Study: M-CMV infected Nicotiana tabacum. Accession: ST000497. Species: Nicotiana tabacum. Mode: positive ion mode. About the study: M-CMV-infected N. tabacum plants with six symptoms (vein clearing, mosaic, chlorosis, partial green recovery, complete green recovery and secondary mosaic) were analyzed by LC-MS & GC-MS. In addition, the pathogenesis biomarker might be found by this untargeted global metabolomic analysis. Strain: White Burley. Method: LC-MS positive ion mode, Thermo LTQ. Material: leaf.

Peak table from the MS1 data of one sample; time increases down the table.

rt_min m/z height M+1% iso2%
5.78 625.6 1.5e4 - -
5.78 759.5 1.2e4 - -
5.78 845.3 1.2e4 - -
5.78 866.4 1.1e4 - -
5.78 762.8 1.1e4 - -
5.78 399.6 1.1e4 - -
5.78 746.1 1.0e4 - -
5.78 668.8 9.7e3 - -
5.78 767.7 9.7e3 - -
5.78 551.3 9.4e3 - -
5.78 466.1 9.3e3 - -
5.79 893.1 2.8e4 - -
5.79 885.1 2.6e4 - -
5.79 919.8 1.9e4 - -
5.79 822.9 1.7e4 - -
5.79 794.3 1.4e4 - -
5.79 997.9 1.3e4 - -
5.80 973.8 2.8e4 - -
5.80 836.5 2.1e4 - -
5.80 926.1 1.4e4 - -
5.80 600.6 1.1e4 - -
5.80 955.1 9.3e3 - -
5.80 516.5 9.2e3 - -
5.80 584.4 3.9e4 - -
5.80 828.6 2.1e4 - -
5.80 228.2 1.9e4 - -
5.80 832.4 1.6e4 - -
5.80 922.7 1.5e4 - -
5.80 300.7 1.3e4 - -
5.80 844.0 1.1e4 - -
5.80 821.4 1.1e4 - -
5.80 760.9 9.3e3 - -
5.81 585.5 2.7e4 30 -
5.81 374.3 2.5e4 - -
5.81 787.6 2.1e4 - -
5.81 936.7 1.7e4 - -
5.81 890.9 1.7e4 - -
5.81 797.5 1.7e4 - -
5.81 609.6 1.5e4 - -
5.81 567.6 1.3e4 - -
5.81 445.4 1.1e4 - -
5.81 968.0 9.5e3 - -
5.81 858.7 9.4e3 - -
5.81 728.7 8.8e3 - -
5.82 624.5 2.3e4 - -
5.82 379.4 1.8e4 - -
5.82 989.7 1.2e4 - -
5.82 849.0 3.1e4 61 -
5.82 901.5 2.0e4 - -
5.83 826.6 2.7e4 - -
5.83 977.8 2.0e4 - -
5.83 996.9 1.8e4 - -
5.83 202.1 1.6e4 - -
5.83 200.2 1.4e4 - -
5.83 690.9 9.0e3 - -
5.83 524.6 8.6e3 - -
5.84 936.4 3.1e4 - -
5.84 908.5 2.7e4 - -
5.84 796.6 2.2e4 - -
5.84 518.4 1.7e4 - -
5.84 891.9 1.5e4 - -
5.84 284.4 1.4e4 - -
5.84 938.6 1.2e4 - -
5.84 846.7 1.1e4 - -
5.84 114.1 9.1e3 - -
5.84 361.4 9.0e3 - -
5.85 847.5 1.2e4 - -
5.85 985.6 1.0e4 - -
5.85 991.8 1.0e4 - -
5.85 323.5 9.4e3 - -
5.85 228.2 3.6e4 - -
5.85 764.9 2.2e4 62 -
5.85 742.4 2.2e4 60 -
5.85 978.9 1.8e4 - -
5.85 408.3 1.7e4 - -
5.85 244.2 1.4e4 - -
5.85 365.5 1.3e4 - -
5.85 320.3 1.1e4 - -
5.85 409.5 9.9e3 - -
5.85 956.3 9.6e3 - -
5.86 360.3 3.0e4 - -
5.86 924.7 2.2e4 - -
5.86 714.5 1.6e4 - -
5.86 847.8 1.3e4 - -
5.86 832.1 1.2e4 - -
5.86 854.6 9.6e3 - -
5.87 917.7 1.5e4 - -
5.88 844.5 1.4e4 - -
5.88 996.8 1.3e4 - -
5.88 962.0 1.2e4 - -
5.88 579.4 1.0e4 52 -
5.88 957.8 9.7e3 - -
5.88 785.8 3.6e4 - -
5.88 951.9 3.3e4 73 -
5.88 816.6 2.8e4 - -
5.88 294.8 1.3e4 - -
5.88 946.5 1.3e4 - -
5.88 235.2 1.1e4 - -
5.88 900.9 1.0e4 - -
5.88 921.1 9.9e3 - -
